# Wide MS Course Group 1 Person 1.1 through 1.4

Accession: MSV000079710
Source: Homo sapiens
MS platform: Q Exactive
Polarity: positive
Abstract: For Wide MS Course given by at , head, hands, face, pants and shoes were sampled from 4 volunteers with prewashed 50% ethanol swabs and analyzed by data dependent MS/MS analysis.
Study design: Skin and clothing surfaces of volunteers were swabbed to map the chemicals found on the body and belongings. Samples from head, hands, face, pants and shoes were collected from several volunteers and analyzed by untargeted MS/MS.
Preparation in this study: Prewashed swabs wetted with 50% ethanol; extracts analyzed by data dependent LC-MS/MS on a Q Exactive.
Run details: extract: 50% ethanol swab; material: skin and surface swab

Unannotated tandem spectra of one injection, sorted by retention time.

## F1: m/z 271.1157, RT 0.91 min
84.961 0.13
125.097 0.11
171.085 0.35
180.093 0.07
181.066 0.14
199.066 0.15
201.046 0.15
217.079 0.17
227.179 0.17
271.115 1.00

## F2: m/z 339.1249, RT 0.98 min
107.087 0.11
125.098 0.25
137.061 0.17
169.034 0.21
183.102 0.24
206.092 0.44
215.036 1.00
216.045 0.21
217.078 0.19
321.119 0.11

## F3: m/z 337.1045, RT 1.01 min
125.096 0.63
142.981 0.30
177.052 0.41
198.036 0.14
206.092 0.63
215.036 1.00
216.047 0.47
267.070 0.59
319.107 0.36
321.116 0.15

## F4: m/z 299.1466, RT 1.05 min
114.093 0.11
140.145 0.06
181.051 0.02
187.030 0.06
199.096 0.03
205.041 0.09
216.056 0.02
241.108 0.02
281.141 0.08
299.146 1.00

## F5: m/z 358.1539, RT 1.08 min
85.030 0.09
102.093 0.11
114.093 0.09
199.067 0.29
217.075 0.59
227.059 0.14
235.088 0.09
245.069 1.00
246.077 0.12
263.084 0.16

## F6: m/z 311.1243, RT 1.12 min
84.961 0.19
114.093 0.08
188.062 0.08
198.047 0.15
199.096 0.05
216.054 1.00
217.061 0.09
234.064 0.23

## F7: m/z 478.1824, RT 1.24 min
113.072 0.11
115.088 0.06
151.041 0.09
159.076 1.00
160.082 0.06
176.103 0.76
177.109 0.08
303.087 0.14

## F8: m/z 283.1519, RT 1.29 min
89.061 0.03
95.087 0.01
99.045 0.04
109.066 0.01
133.087 0.02
215.062 0.03
225.114 0.04
239.151 0.02
265.146 0.03
283.156 1.00

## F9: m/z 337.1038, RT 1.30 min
101.062 0.19
123.045 0.26
128.109 0.20
172.994 0.18
179.021 0.18
183.104 0.18
184.172 1.00
185.175 0.19
206.058 0.25
213.808 0.18

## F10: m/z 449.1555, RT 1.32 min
84.045 0.18
123.046 0.08
130.052 0.72
139.041 0.05
147.046 0.05
147.078 1.00
148.082 0.05
151.039 0.33
303.086 0.51
304.095 0.08

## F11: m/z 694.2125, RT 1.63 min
139.039 1.00
163.041 0.08
179.034 0.08
283.060 0.26
287.055 0.20
299.060 0.13
301.071 0.20
421.092 0.17
439.103 0.20
591.161 0.10

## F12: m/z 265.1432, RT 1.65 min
119.086 0.61
135.080 0.75
159.117 0.55
165.091 0.53
175.075 0.83
175.114 0.56
187.112 0.57
203.106 0.62
247.133 0.75
265.147 1.00

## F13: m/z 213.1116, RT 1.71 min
81.070 0.33
93.070 0.41
95.086 0.36
107.086 0.47
109.065 0.38
135.080 1.00
153.091 0.91
167.070 0.33
195.101 0.55
213.110 0.51

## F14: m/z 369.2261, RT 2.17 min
84.960 0.02
181.049 0.08
187.028 0.02
207.137 0.01
227.062 0.03
254.154 0.01
351.179 0.01
351.214 0.07
352.217 0.02
369.225 1.00

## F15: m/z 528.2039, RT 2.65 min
181.049 1.00
182.053 0.11
199.060 0.09
325.091 0.07
343.102 0.06

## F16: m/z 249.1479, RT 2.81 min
107.086 0.27
109.065 0.28
145.101 0.23
149.096 0.23
163.111 0.24
189.127 0.27
191.106 0.35
231.138 0.29
245.069 0.35
249.151 1.00

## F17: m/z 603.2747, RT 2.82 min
227.058 0.14
245.069 0.77
246.073 0.07
263.080 0.48
264.083 0.06
415.163 1.00
416.167 0.24

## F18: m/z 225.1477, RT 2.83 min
99.044 0.56
107.086 0.30
109.101 0.42
121.101 0.28
123.080 0.41
137.096 0.34
149.096 0.40
167.106 0.41
207.138 1.00
225.146 0.95

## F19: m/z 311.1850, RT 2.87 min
99.044 0.16
107.086 0.15
109.065 0.15
121.101 0.13
123.081 0.14
125.060 0.27
125.096 0.18
151.039 1.00
209.117 0.29
311.182 0.74

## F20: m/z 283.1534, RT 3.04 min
95.050 0.31
95.086 0.28
99.044 0.83
101.060 0.38
163.112 0.37
205.122 0.55
223.133 0.74
247.133 0.64
265.143 1.00
283.152 0.71

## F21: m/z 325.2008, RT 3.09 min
95.050 0.38
99.044 1.00
107.086 0.53
109.065 0.54
123.081 0.53
125.096 0.59
127.075 0.41
289.184 0.42
307.195 0.39
325.204 0.67

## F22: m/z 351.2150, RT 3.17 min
93.070 0.07
99.044 0.11
107.086 0.07
109.065 0.10
125.096 0.07
149.096 0.06
167.107 0.06
293.172 0.08
333.210 0.07
351.220 1.00

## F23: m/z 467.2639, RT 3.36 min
89.060 0.07
99.044 0.10
107.087 0.07
109.065 0.09
125.096 0.10
165.090 0.08
251.125 0.07
351.177 0.10
449.253 0.12
467.261 1.00

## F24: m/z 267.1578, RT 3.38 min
81.070 0.47
85.065 0.45
99.044 0.75
107.086 0.53
109.065 0.59
123.080 0.54
209.117 0.52
231.138 0.49
249.148 0.57
267.157 1.00

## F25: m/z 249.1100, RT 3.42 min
85.065 0.09
93.070 0.11
99.044 0.11
107.051 0.12
107.086 0.09
109.065 0.09
123.081 0.11
133.101 0.10
149.096 0.09
249.114 1.00

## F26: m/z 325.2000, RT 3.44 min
83.050 0.65
95.086 0.72
97.065 0.65
99.044 0.91
107.086 0.82
109.065 0.71
123.081 0.97
125.096 0.80
183.102 1.00
267.159 0.63

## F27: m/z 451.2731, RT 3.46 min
99.044 0.03
107.086 0.03
123.081 0.03
125.096 0.05
137.061 0.03
251.129 0.03
335.182 0.05
393.225 0.06
433.260 0.05
451.269 1.00

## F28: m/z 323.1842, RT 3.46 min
93.070 0.23
95.050 0.21
99.044 0.32
107.086 0.21
109.066 0.28
123.081 0.22
135.080 0.29
149.098 0.21
153.091 0.22
323.182 1.00

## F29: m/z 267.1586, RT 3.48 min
81.070 0.61
93.070 0.58
95.086 0.65
99.044 0.94
107.086 0.75
121.101 0.76
123.081 0.61
181.122 0.59
249.148 0.68
267.161 1.00

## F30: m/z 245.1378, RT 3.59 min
81.070 0.17
83.086 0.23
93.071 0.17
97.102 0.77
107.086 0.25
109.103 0.16
124.087 0.58
125.096 1.00
189.112 0.83
227.127 0.20

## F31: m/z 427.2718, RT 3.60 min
83.050 0.33
93.070 0.28
95.050 0.27
95.086 0.28
99.044 0.38
107.086 0.39
109.065 0.43
125.096 0.42
151.039 0.30
427.273 1.00

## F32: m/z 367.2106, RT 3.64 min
81.071 0.08
93.070 0.08
95.051 0.08
95.086 0.09
99.044 0.12
107.086 0.10
109.065 0.08
109.101 0.08
123.081 0.08
367.209 1.00

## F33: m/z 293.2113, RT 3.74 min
93.070 0.77
95.086 0.87
99.044 0.76
99.081 0.85
107.086 1.00
123.080 0.72
125.096 0.70
127.112 0.83
149.096 0.78
251.106 0.89

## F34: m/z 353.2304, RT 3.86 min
81.071 0.07
93.070 0.08
95.086 0.09
99.044 0.07
107.086 0.09
123.081 0.09
125.096 0.07
165.091 0.07
209.117 0.08
353.230 1.00

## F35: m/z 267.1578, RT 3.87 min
81.070 0.11
93.070 0.10
95.086 0.13
99.044 0.13
107.086 0.12
121.101 0.11
123.081 0.11
209.117 0.14
249.148 0.12
267.156 1.00

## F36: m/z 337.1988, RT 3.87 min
95.050 0.07
95.086 0.11
99.044 0.08
107.086 0.09
109.065 0.08
123.082 0.09
125.096 0.09
133.103 0.07
307.102 0.07
337.198 1.00

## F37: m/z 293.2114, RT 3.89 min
93.070 0.82
95.086 1.00
99.044 0.88
105.070 0.73
107.086 0.97
109.102 0.79
149.096 0.71
151.112 0.73
275.205 0.76
293.215 0.76

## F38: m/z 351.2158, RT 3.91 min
81.070 0.12
93.070 0.13
95.086 0.14
99.044 0.17
107.086 0.13
109.066 0.11
123.081 0.13
125.096 0.11
149.096 0.13
351.220 1.00

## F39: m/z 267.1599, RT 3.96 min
81.070 0.29
93.070 0.29
95.086 0.29
99.044 0.44
107.086 0.35
109.029 0.29
209.117 0.36
231.137 0.33
249.148 0.40
267.157 1.00

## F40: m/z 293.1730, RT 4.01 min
81.070 0.41
93.070 0.52
95.086 0.59
99.044 0.56
107.086 0.64
123.042 0.53
123.081 0.61
127.112 0.45
147.117 0.45
293.177 1.00

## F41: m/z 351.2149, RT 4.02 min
81.070 0.08
93.070 0.10
95.086 0.14
99.044 0.10
107.086 0.11
109.065 0.08
123.081 0.09
125.096 0.10
333.210 0.07
351.214 1.00

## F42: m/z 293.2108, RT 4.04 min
81.070 0.70
93.070 0.67
95.086 1.00
99.044 0.80
99.081 0.87
107.086 0.93
119.086 0.64
123.081 0.72
149.096 0.81
151.112 0.63

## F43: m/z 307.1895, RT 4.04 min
93.070 0.39
95.050 0.40
95.086 0.41
99.044 0.59
107.086 0.44
123.081 0.50
245.069 0.56
263.080 0.41
291.200 0.66
307.193 1.00

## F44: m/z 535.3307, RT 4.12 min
81.070 0.06
107.086 0.07
109.065 0.06
125.096 0.13
137.059 0.07
227.127 0.08
335.184 0.08
393.227 0.06
477.286 0.06
535.328 1.00

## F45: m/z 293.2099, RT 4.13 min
81.070 0.56
93.070 0.59
95.050 0.80
95.086 0.60
107.086 0.80
109.101 0.52
123.080 0.60
127.112 0.66
149.096 0.53
151.112 1.00

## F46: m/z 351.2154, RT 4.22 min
81.070 0.14
93.070 0.15
95.086 0.16
99.044 0.15
107.086 0.18
109.101 0.11
121.101 0.11
123.081 0.15
125.096 0.14
351.214 1.00

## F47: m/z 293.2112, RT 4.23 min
93.070 0.39
95.050 0.42
95.086 0.40
107.086 0.42
147.117 0.34
149.096 0.35
151.112 0.53
275.200 1.00
277.148 0.34
293.215 0.69

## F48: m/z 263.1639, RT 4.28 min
95.050 0.35
99.044 0.60
107.086 0.31
123.044 0.34
133.065 0.42
151.075 0.64
163.112 1.00
193.086 0.93
205.122 0.34
263.167 0.61

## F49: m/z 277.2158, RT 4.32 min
81.070 0.63
95.086 0.71
105.070 0.60
107.086 0.71
121.101 0.65
131.049 0.61
135.117 0.51
171.138 1.00
233.132 0.52
277.220 0.62

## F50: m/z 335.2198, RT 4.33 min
81.070 0.04
93.070 0.05
95.086 0.05
107.086 0.06
121.101 0.05
123.081 0.05
125.096 0.06
151.112 0.05
317.215 0.05
335.225 1.00

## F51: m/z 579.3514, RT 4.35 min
83.086 0.14
95.086 0.18
97.101 0.14
107.086 0.17
109.102 0.15
123.080 0.14
125.096 0.27
184.073 0.24
463.266 0.18
579.352 1.00

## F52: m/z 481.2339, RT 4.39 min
81.070 0.57
93.070 0.62
95.086 0.74
99.044 1.00
107.086 0.80
109.065 0.57
109.101 0.57
123.042 0.80
125.096 0.96
137.060 0.76

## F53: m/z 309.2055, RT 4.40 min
93.070 0.59
95.086 0.59
99.044 1.00
99.081 0.49
107.086 0.60
125.096 0.54
127.112 0.50
205.122 0.70
291.195 0.92
309.209 0.54

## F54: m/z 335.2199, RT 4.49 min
81.070 0.06
93.070 0.07
95.086 0.07
107.086 0.09
121.101 0.05
123.080 0.05
125.096 0.12
167.106 0.06
317.210 0.05
335.219 1.00

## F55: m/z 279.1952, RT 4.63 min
81.070 0.77
93.070 0.52
95.086 0.86
107.086 0.53
109.065 0.47
109.101 0.62
111.117 0.46
121.101 0.51
125.060 0.93
279.199 1.00

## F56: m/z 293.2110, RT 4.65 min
81.070 0.59
93.070 0.63
95.050 0.52
95.086 0.78
99.081 0.68
107.086 0.54
151.112 0.92
163.112 0.51
275.200 0.68
293.215 1.00

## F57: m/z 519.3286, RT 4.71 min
81.070 0.10
95.086 0.11
97.101 0.09
107.086 0.14
109.101 0.11
121.101 0.08
123.080 0.08
125.096 0.14
227.127 0.09
519.335 1.00

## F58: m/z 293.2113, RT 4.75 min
81.070 0.70
93.070 0.75
95.086 0.78
99.044 0.69
99.081 0.86
107.086 0.75
109.101 0.68
151.112 1.00
277.220 0.68
293.215 1.00

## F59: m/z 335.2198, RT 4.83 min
81.070 0.12
93.070 0.15
95.086 0.16
99.081 0.12
107.086 0.17
109.101 0.11
121.101 0.12
123.080 0.12
125.096 0.14
335.219 1.00

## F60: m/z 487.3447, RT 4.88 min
81.070 0.87
93.070 0.73
95.086 0.84
107.086 0.91
109.101 1.00
119.086 0.60
121.101 0.52
125.096 0.75
451.322 0.60
469.332 0.84

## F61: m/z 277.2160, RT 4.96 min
79.055 0.29
81.070 0.77
93.070 0.65
95.086 1.00
105.070 0.31
107.086 0.53
109.101 0.49
121.101 0.46
135.117 0.36
181.122 0.43

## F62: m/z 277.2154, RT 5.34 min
79.055 0.42
81.070 1.00
93.070 0.79
95.086 0.79
107.086 0.63
109.101 0.54
121.101 0.44
149.023 0.53
151.112 0.70
235.169 0.56

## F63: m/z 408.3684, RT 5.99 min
85.103 0.16
89.061 1.00
90.065 0.04
107.072 0.06
133.088 0.41
151.099 0.07
177.115 0.09
195.126 0.38
391.341 0.36
392.344 0.12

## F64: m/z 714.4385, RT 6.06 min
589.428 1.00
590.431 0.38
591.434 0.05
633.453 0.12
634.457 0.11

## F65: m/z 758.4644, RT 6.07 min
89.060 0.04
97.076 0.10
633.454 1.00
634.457 0.42
635.459 0.05
677.480 0.07
678.483 0.07

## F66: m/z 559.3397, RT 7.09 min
127.022 0.06
128.923 0.08
149.098 0.06
204.954 0.08
222.964 0.68
223.970 0.06
279.027 1.00
280.030 0.15
281.029 0.06
335.095 0.15

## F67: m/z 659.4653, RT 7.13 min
85.102 0.01
87.045 0.01
89.060 0.10
133.088 0.04
171.140 0.06
177.114 0.01
419.264 0.05
491.284 0.05
492.297 0.01
659.464 1.00

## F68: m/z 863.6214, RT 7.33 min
89.061 0.02
117.092 0.05
133.088 0.02
151.114 0.02
181.899 0.02
270.746 0.02
283.266 0.04
797.027 0.03
817.640 0.02
863.614 1.00

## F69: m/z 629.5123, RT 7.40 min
85.102 0.05
89.060 0.26
95.087 0.05
121.102 0.03
133.087 0.06
158.965 0.03
281.252 0.17
321.239 0.35
322.246 0.04
629.510 1.00

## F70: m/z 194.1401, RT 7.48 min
85.077 0.51
110.072 0.51
111.092 0.76
112.087 0.91
135.044 0.47
136.087 1.00
152.118 0.49
153.113 0.66
177.113 0.74
194.143 0.74

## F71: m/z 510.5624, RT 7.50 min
85.102 0.02
90.978 0.02
142.940 0.10
254.288 0.08
282.319 0.03
467.740 0.02
469.382 0.03
492.558 0.08
493.559 0.02
510.561 1.00

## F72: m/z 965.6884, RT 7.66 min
85.102 0.03
89.061 0.09
117.092 0.03
133.088 0.03
156.911 0.02
255.235 0.19
256.238 0.04
283.267 0.11
377.222 0.03
965.688 1.00

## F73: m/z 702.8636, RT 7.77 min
90.977 0.40
158.964 0.52
226.951 1.00
294.938 0.07
362.926 0.20
430.913 0.06

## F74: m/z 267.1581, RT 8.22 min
99.045 0.06
216.891 0.56
217.894 0.06
220.888 0.06
220.909 0.14
226.877 0.06
234.901 0.33
244.886 1.00
249.151 0.07
267.156 0.33

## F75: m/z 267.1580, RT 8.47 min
95.087 0.07
192.912 0.08
209.119 0.09
216.891 0.58
220.907 0.07
234.901 0.39
244.885 1.00
245.889 0.08
249.152 0.08
267.156 0.65

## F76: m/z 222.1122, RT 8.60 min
113.965 0.19
119.049 0.35
155.975 1.00
156.983 0.35
159.971 0.20
174.995 0.20
177.959 0.54
178.122 0.28
200.972 0.88
222.116 0.67

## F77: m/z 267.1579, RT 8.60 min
95.086 0.09
99.045 0.07
167.108 0.06
188.898 0.08
216.891 0.61
234.902 0.37
244.886 1.00
245.889 0.22
249.151 0.10
267.157 0.53

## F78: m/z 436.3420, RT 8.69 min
149.023 1.00
150.028 0.11
167.036 0.16

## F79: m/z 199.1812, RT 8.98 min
100.076 0.28
128.951 1.00
135.945 0.35
140.047 0.41
146.961 0.81
153.956 0.28
155.974 0.25
158.961 0.48
194.943 0.24
199.180 0.33
